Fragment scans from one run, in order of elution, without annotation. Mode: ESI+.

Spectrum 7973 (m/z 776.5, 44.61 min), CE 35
252.3 10
312.3 6
327.3 6
338.5 5
363.3 6
384.3 7
393.1 5
462.2 5
472.6 8
566.3 10
596.7 5
601.1 7
613.3 16
614.4 100
631.4 6
644.9 9
680.4 6
701.9 5
722.4 30
740.3 42
758.2 85
759.1 5

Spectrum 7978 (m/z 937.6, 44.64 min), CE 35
497.3 10
519.3 12
659.4 100
660.3 5
681.3 55
682.4 10
775.5 7
856.6 4

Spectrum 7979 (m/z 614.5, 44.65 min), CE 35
199.2 7
259.2 7
335.2 14
337.2 13
341.4 8
353.2 7
461.2 7
475.3 7
489.5 10
503.4 26
504.4 8
517.3 7
521.4 58
522.5 22
529.5 10
530.4 7
539.4 34
540.5 13
557.4 11
577.5 8
595.4 100
596.4 47

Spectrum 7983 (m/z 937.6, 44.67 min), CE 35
347.6 5
497.3 12
519.5 7
584.7 4
659.4 100
660.4 12
681.4 47
775.6 13

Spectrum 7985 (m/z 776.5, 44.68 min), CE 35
284.3 4
335.3 9
337.4 8
341.4 6
375.5 5
405.3 10
405.9 6
472.4 5
516.2 5
559.4 5
592.2 6
594.3 4
613.7 40
614.6 100
701.8 24
702.4 5
704.6 8
722.6 22
732.6 6
740.4 29
758.0 60

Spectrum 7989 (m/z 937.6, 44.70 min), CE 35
497.4 10
519.4 4
659.5 100
660.3 5
681.4 35
682.5 5
775.8 5

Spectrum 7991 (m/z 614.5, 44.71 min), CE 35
241.4 6
299.3 7
333.3 7
335.3 13
337.4 12
383.3 7
409.3 6
475.3 6
489.4 12
503.4 23
504.4 11
517.4 7
521.4 59
522.5 24
529.4 7
539.4 35
540.4 11
543.5 7
557.4 9
577.5 9
595.4 100
596.5 44

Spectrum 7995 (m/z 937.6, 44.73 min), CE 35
497.3 14
659.4 100
681.4 53
775.6 12

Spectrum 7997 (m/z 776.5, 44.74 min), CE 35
287.3 6
395.2 6
461.4 8
463.3 6
572.4 7
596.7 8
600.2 6
612.4 7
613.3 27
614.3 100
630.5 8
645.2 8
666.4 5
680.5 5
698.4 7
702.0 7
704.5 19
710.4 12
722.3 18
740.5 26
757.8 20
758.5 50

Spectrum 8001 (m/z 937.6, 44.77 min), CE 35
405.1 9
497.3 11
519.5 5
659.4 100
660.4 25
681.4 41
757.4 6
775.4 8

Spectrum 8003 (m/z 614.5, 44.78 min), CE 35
241.2 7
333.2 7
335.3 15
337.3 11
355.2 11
409.4 6
475.3 8
489.4 14
503.4 25
504.4 8
515.3 6
517.5 7
521.4 59
522.5 20
529.4 7
539.3 33
540.5 11
543.4 8
557.4 9
577.4 6
595.4 100
596.5 47

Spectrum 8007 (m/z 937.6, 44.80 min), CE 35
405.2 8
497.4 10
659.4 100
660.4 14
681.3 49
775.5 16

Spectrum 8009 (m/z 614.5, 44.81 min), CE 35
255.2 6
335.2 13
337.4 14
341.3 6
355.4 6
383.3 6
397.3 8
475.4 7
489.4 10
503.3 22
504.3 10
517.4 7
521.4 53
522.4 21
529.4 11
539.4 30
540.4 10
543.4 9
557.4 7
577.4 10
595.4 100
596.5 39

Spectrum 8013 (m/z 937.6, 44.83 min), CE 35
347.3 5
497.1 15
519.4 9
529.4 6
613.7 10
659.3 100
660.4 26
681.3 36
682.4 5
775.6 17
909.3 6

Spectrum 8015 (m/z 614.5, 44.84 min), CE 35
323.3 9
333.3 9
335.3 12
337.4 13
341.3 6
355.3 6
383.4 7
475.2 6
489.3 13
503.4 24
504.4 11
517.4 7
521.4 54
522.4 23
529.3 11
539.3 29
540.5 10
543.2 12
557.4 8
577.5 11
595.4 100
596.4 37

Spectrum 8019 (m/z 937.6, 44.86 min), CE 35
405.1 5
497.0 4
519.5 8
659.4 100
660.3 17
681.3 68
682.4 6
775.5 12

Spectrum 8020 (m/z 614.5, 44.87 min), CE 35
241.2 8
299.4 7
333.3 7
335.3 11
337.3 11
341.3 7
355.3 8
369.3 7
447.3 7
489.4 13
503.4 25
504.3 11
521.4 58
522.5 20
529.4 7
539.3 28
540.3 14
543.4 9
557.5 10
577.4 8
595.4 100
596.4 41

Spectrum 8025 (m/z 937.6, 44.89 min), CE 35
405.3 7
497.4 6
519.4 13
655.9 4
659.4 100
660.5 12
681.4 27
682.2 6
775.4 5
909.3 6

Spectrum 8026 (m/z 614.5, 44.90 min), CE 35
241.3 6
259.3 6
333.2 8
335.3 13
337.3 9
383.4 7
489.5 11
501.4 7
503.4 23
504.4 8
515.3 6
517.4 7
521.4 52
522.4 17
529.5 7
539.4 28
540.4 8
543.5 8
557.4 11
577.5 7
595.4 100
596.5 36

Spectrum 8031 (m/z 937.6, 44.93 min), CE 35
259.2 4
353.3 6
497.1 10
519.3 5
520.2 6
603.2 7
611.2 4
613.3 5
659.3 100
660.5 8
681.4 62
682.7 6
909.6 9

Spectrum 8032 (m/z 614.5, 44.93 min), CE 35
315.2 6
333.2 8
335.3 13
337.4 12
341.4 6
355.3 8
475.1 7
489.2 14
501.3 7
503.5 21
517.2 10
521.4 56
522.5 21
529.3 9
531.4 7
539.4 37
540.4 9
543.4 8
557.5 9
577.4 9
595.4 100
596.5 40

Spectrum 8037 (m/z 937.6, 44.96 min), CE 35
497.4 20
519.4 12
555.1 5
613.4 5
659.4 100
681.4 36
775.3 14

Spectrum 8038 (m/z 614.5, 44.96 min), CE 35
241.3 7
333.4 6
334.8 5
335.5 9
337.3 11
383.4 6
475.4 5
489.3 12
503.4 21
504.4 10
517.4 6
521.4 51
522.4 20
529.3 9
539.4 26
540.5 13
543.4 6
557.3 8
559.5 6
577.4 10
595.4 100
596.5 34

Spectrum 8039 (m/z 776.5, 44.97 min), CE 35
291.5 5
336.3 7
407.2 4
409.7 5
612.7 17
613.7 14
614.6 90
623.7 4
631.4 6
638.3 11
656.4 8
704.5 12
721.5 4
722.5 14
740.3 31
758.3 100
759.9 4

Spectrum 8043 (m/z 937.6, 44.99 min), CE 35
405.2 7
497.3 20
519.8 4
658.4 4
659.4 100
660.3 9
681.4 27
683.1 5
775.7 6

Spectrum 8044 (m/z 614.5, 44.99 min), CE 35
241.3 6
259.2 7
261.4 6
317.4 6
335.2 11
337.4 11
355.4 6
475.2 7
489.4 14
503.4 22
504.4 7
515.3 8
521.4 53
522.4 18
529.4 6
539.3 29
540.4 11
543.3 10
557.5 9
577.4 8
595.4 100
596.4 42

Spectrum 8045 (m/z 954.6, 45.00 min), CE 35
337.2 9
489.0 5
503.5 5
505.6 7
595.4 9
613.4 100
757.0 7
757.6 6
774.2 7
873.4 7

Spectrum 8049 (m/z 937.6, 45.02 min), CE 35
497.4 22
519.2 7
659.4 100
660.4 8
681.3 37
751.6 6
919.7 9

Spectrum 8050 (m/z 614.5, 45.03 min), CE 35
241.2 7
259.3 7
313.3 7
333.2 8
335.4 10
337.3 9
383.3 7
475.5 7
489.2 14
503.3 24
504.4 12
517.3 9
521.4 52
522.4 21
529.4 8
539.4 26
540.4 14
543.4 8
557.6 8
577.6 8
595.4 100
596.4 35

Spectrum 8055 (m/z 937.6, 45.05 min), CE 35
497.4 9
498.2 5
659.4 100
660.3 7
681.3 62
682.4 11
775.4 18
900.7 4

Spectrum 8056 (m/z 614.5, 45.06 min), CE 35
213.2 6
241.3 8
259.3 7
261.3 6
313.4 7
333.2 8
335.2 15
337.4 13
437.3 6
475.3 8
489.4 10
503.2 30
504.4 10
521.4 57
522.5 23
529.5 8
539.4 32
540.4 13
557.4 10
577.4 8
595.4 100
596.5 45

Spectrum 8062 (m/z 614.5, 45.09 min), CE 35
241.2 8
333.3 9
335.2 13
337.3 13
355.5 6
447.3 7
475.4 7
489.4 18
503.4 26
504.5 10
515.2 8
517.4 7
521.4 54
522.5 18
529.4 10
539.3 36
540.4 13
543.4 9
557.5 10
577.4 9
595.4 100
596.5 40

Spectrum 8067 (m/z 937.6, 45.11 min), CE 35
479.0 4
613.2 6
659.3 100
660.4 9
681.4 27
682.5 9
724.4 5
768.6 6
775.6 11
776.4 4
797.5 7
909.5 11

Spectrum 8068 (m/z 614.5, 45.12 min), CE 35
261.3 6
309.3 7
327.4 7
335.3 11
337.4 8
365.4 6
369.3 7
475.3 8
489.4 14
503.4 25
504.4 8
515.4 6
521.4 61
522.5 18
529.4 9
539.4 34
540.5 10
543.3 10
557.5 13
558.5 6
595.4 100
596.5 46

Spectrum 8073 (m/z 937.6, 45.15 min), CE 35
405.2 8
497.4 9
659.4 100
681.3 33
775.6 8

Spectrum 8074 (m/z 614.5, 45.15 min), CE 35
213.3 6
241.1 6
315.2 6
333.3 8
335.4 13
337.3 13
383.4 7
475.3 6
489.2 11
503.4 27
504.4 6
517.4 6
521.4 50
522.5 16
529.5 10
539.4 30
540.4 9
543.3 9
557.4 9
577.4 10
595.4 100
596.5 32

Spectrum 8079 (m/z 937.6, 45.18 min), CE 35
347.2 11
519.6 5
572.2 6
615.2 14
659.3 100
660.6 5
681.4 67
775.3 11
776.0 5
909.5 6

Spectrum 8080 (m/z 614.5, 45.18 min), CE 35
333.2 7
335.2 11
337.4 15
355.3 8
369.4 7
379.2 7
383.4 7
489.4 9
503.3 27
504.4 8
515.3 7
517.4 9
521.4 53
522.5 21
529.5 9
539.5 29
540.6 11
543.4 10
557.4 7
577.5 9
595.4 100
596.4 46

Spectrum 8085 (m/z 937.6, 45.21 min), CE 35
347.4 8
497.6 9
498.3 7
519.4 6
528.3 8
569.6 4
659.3 100
660.3 14
681.3 45
878.1 5

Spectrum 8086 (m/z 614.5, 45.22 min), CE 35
241.2 7
259.3 6
333.4 9
335.2 13
337.3 11
475.3 8
489.3 15
503.4 22
504.4 8
515.4 6
517.3 9
521.4 52
522.5 18
529.3 10
539.4 35
540.4 8
543.4 9
557.3 11
571.3 6
577.5 10
595.4 100
596.4 35

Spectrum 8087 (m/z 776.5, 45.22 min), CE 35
325.1 6
335.1 6
465.5 5
514.6 6
604.1 5
612.4 6
613.3 31
614.3 100
624.5 10
638.6 5
656.9 6
680.3 13
687.9 5
698.3 7
702.2 19
702.9 6
722.4 25
740.4 52
757.8 34
758.5 26

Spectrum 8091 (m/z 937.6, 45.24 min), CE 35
405.0 5
497.2 15
519.2 12
568.2 5
613.6 6
659.3 100
660.0 13
681.5 44
775.4 17

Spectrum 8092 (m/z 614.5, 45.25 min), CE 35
241.3 6
299.3 6
333.3 8
335.4 11
337.3 12
341.3 6
355.3 6
475.4 9
489.4 11
503.3 26
504.4 8
517.4 6
521.4 64
522.4 21
529.4 8
539.4 34
540.5 12
543.4 7
557.4 9
577.5 12
595.4 100
596.4 44

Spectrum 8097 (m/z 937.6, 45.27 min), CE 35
314.9 6
347.0 21
405.3 23
431.0 7
497.4 25
506.3 9
519.2 6
579.3 6
581.8 5
641.4 23
659.3 92
660.1 19
673.7 11
681.2 100
681.9 8
776.6 12

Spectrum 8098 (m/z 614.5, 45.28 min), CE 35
259.2 6
313.2 6
329.3 6
335.4 10
337.3 14
365.4 6
475.3 7
485.3 6
489.4 10
503.3 31
504.4 9
521.4 53
522.5 25
529.3 7
539.4 30
540.5 9
543.3 8
557.3 7
558.4 7
577.5 8
595.4 100
596.4 46

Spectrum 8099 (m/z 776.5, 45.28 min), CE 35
309.4 5
336.2 5
341.4 5
364.3 5
462.5 5
517.4 5
546.3 5
595.5 6
596.7 8
612.6 16
613.5 22
614.4 100
616.4 5
638.4 6
682.6 6
692.7 6
701.8 9
722.4 18
740.5 34
746.8 6
757.8 25
758.6 46

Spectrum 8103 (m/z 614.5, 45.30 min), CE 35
333.3 6
335.2 11
337.3 13
355.2 10
383.4 8
397.3 6
489.4 14
503.4 24
504.4 9
515.3 6
517.4 10
521.3 56
522.4 21
529.5 6
539.4 31
540.4 10
543.3 9
557.4 11
559.4 6
577.5 7
595.4 100
596.4 37

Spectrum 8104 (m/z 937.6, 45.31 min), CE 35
347.3 6
365.4 7
404.2 5
404.9 12
488.2 4
497.4 49
519.6 28
599.7 4
603.1 11
641.2 8
659.3 94
660.5 32
681.2 100
682.2 19
753.1 6
775.6 21
866.5 7
909.5 25

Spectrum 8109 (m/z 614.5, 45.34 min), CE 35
241.2 6
261.3 6
333.3 5
335.2 9
337.3 12
341.3 9
355.3 6
447.2 6
489.3 11
503.4 20
504.5 6
517.4 6
521.4 50
522.4 18
529.3 7
539.4 27
540.5 10
543.4 7
557.5 8
577.4 6
595.4 100
596.5 39

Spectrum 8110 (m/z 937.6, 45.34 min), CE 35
261.6 6
497.2 12
659.4 100
660.6 10
681.4 29
682.8 7
775.5 6

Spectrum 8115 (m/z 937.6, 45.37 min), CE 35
405.0 8
477.4 4
497.3 10
519.3 10
659.5 100
681.3 70
775.5 4
807.3 6
909.5 4

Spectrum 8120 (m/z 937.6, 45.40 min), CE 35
497.2 7
658.9 6
659.5 100
660.4 7
681.4 46
682.2 9
775.4 7
776.3 7

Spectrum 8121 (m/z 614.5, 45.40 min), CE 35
317.4 6
327.3 5
335.3 10
337.4 8
475.4 6
489.5 12
503.2 22
504.4 9
515.3 6
517.4 9
521.4 50
522.5 20
529.5 9
539.4 29
540.5 12
543.5 8
557.4 9
558.5 6
559.4 6
577.4 10
595.4 100
596.4 42

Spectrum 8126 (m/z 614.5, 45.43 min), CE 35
333.1 9
335.3 13
337.5 9
341.3 7
355.3 7
383.4 8
489.4 13
503.4 25
504.5 8
515.3 9
517.4 8
521.4 63
522.4 22
529.4 8
539.4 28
540.5 13
543.4 10
557.4 11
559.4 6
577.4 11
595.4 100
596.5 45

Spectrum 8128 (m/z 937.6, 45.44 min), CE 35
347.3 6
354.5 5
497.5 15
519.4 13
659.4 100
660.5 6
681.4 58
682.4 6
775.5 15
855.4 5
910.6 8

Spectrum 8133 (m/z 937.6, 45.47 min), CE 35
403.5 6
405.2 12
497.5 16
519.4 9
613.4 5
658.3 4
659.4 93
660.2 7
681.4 100
682.5 20
775.5 22
904.2 10
909.3 16

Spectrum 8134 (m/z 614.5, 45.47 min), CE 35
227.3 6
241.3 6
299.4 6
335.4 11
337.3 12
341.4 7
355.5 6
475.4 8
489.3 12
503.4 23
504.4 12
515.3 7
521.4 61
522.4 20
529.3 9
539.4 32
540.4 11
543.4 8
557.5 12
577.5 12
595.4 100
596.4 41

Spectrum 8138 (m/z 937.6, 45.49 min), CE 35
347.0 6
405.0 7
480.4 4
497.5 6
519.2 9
659.3 62
660.4 11
681.4 100
682.2 7
774.7 6
775.5 7
799.5 5
866.1 5
909.8 4

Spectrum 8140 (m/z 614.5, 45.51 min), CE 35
241.2 7
259.3 5
333.4 6
335.4 8
337.3 10
383.4 6
475.4 6
489.4 11
503.3 20
504.4 10
517.4 6
521.4 50
522.4 21
529.4 10
539.4 26
540.5 12
543.3 11
557.4 7
559.5 5
577.4 6
595.4 100
596.4 40

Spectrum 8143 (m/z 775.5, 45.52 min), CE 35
369.4 5
461.4 8
479.2 8
595.5 5
611.5 4
613.4 100
645.2 4
703.4 6
721.4 20
739.5 27
757.3 34

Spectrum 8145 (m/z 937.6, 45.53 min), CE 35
405.3 5
479.2 5
497.4 23
519.8 6
659.4 100
681.3 77
909.5 5

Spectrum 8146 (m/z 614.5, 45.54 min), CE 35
241.2 9
261.3 7
335.2 12
337.3 12
475.4 7
489.4 12
501.4 6
503.3 24
504.5 11
515.3 9
517.4 7
521.4 49
522.5 20
529.4 6
539.5 29
540.4 9
543.3 6
557.5 10
558.5 6
577.5 8
595.4 100
596.5 33

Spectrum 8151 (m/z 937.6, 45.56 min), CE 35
497.3 17
519.4 9
659.4 100
660.5 11
681.4 46
682.4 11
775.6 7

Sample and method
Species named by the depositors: Spinacia oleracea
Instrument: LTQ-FT (Thermo Fisher Scientific)
Sample: organism: Spinacia oleracea; tissue: leaf; cultivar: Kanaji; treatment: normal film
